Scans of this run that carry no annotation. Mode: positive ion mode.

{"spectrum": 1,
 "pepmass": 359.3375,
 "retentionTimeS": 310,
 "masses": [95.090,98.066,109.106,306.281,324.293,325.296,341.320,342.319],
 "heights": [8,5,4,10,100,15,44,9]}

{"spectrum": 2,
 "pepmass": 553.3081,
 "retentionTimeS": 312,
 "masses": [85.034,122.031,130.091,131.090,144.106,145.107,164.043,183.068,274.114,331.194],
 "heights": [100,32,57,30,68,29,30,25,32,77]}

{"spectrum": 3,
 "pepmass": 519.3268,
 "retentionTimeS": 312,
 "masses": [447.295,448.298],
 "heights": [100,23]}

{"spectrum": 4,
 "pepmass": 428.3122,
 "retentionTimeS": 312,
 "masses": [85.034,121.106,133.106,135.121,137.100,147.121,159.121,213.167,249.188,355.264],
 "heights": [84,43,27,31,31,64,42,44,100,71]}

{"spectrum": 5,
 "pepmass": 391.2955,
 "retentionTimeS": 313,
 "masses": [133.106,135.121,145.105,147.121,159.121,161.137,199.152,337.255,355.266,356.269],
 "heights": [31,19,21,24,63,23,19,25,100,22]}

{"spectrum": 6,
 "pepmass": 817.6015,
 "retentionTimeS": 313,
 "masses": [159.121,337.255,355.266,356.269,373.276,374.280,391.287,392.290],
 "heights": [5,14,100,28,80,23,29,9]}

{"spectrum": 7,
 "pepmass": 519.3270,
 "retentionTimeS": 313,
 "masses": [447.295,448.298],
 "heights": [100,28]}

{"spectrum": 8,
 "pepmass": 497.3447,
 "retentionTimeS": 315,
 "masses": [85.070,103.081,109.107,117.096,131.075,132.078,137.063,145.106,173.138,317.066],
 "heights": [6,28,5,7,100,8,7,6,5,12]}

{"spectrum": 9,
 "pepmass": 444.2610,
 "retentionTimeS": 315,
 "masses": [122.065,124.082,138.096,139.099,140.113,207.154,235.150,251.179,252.183,279.175],
 "heights": [20,9,100,11,19,17,5,45,9,7]}

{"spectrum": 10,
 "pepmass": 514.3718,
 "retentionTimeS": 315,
 "masses": [103.081,112.117,131.075,132.079,146.103,189.117,259.183,287.179,370.245,447.295],
 "heights": [9,8,57,5,6,4,28,13,6,100]}

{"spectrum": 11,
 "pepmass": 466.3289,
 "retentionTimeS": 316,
 "masses": [85.034,123.049,124.053,144.106,163.080,277.220,305.214,306.217,407.243,447.245],
 "heights": [54,96,10,14,7,25,100,22,20,12]}

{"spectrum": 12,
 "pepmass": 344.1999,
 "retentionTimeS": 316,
 "masses": [95.090,139.026,155.147,222.190,223.175,239.150,240.154,240.201,280.176,284.172],
 "heights": [4,15,17,41,10,100,11,16,4,7]}

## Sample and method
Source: Mus musculus
Mass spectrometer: impact
Sample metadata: health: healthy; infection phase: post; time: day 3 post-infection; treatment: uninfected control; material: feces; latitude and longitude as deposited: 32.84 N, 117.26 W; extract: 50% methanol; method: LC-MS C18 positive ESI, maXis Impact
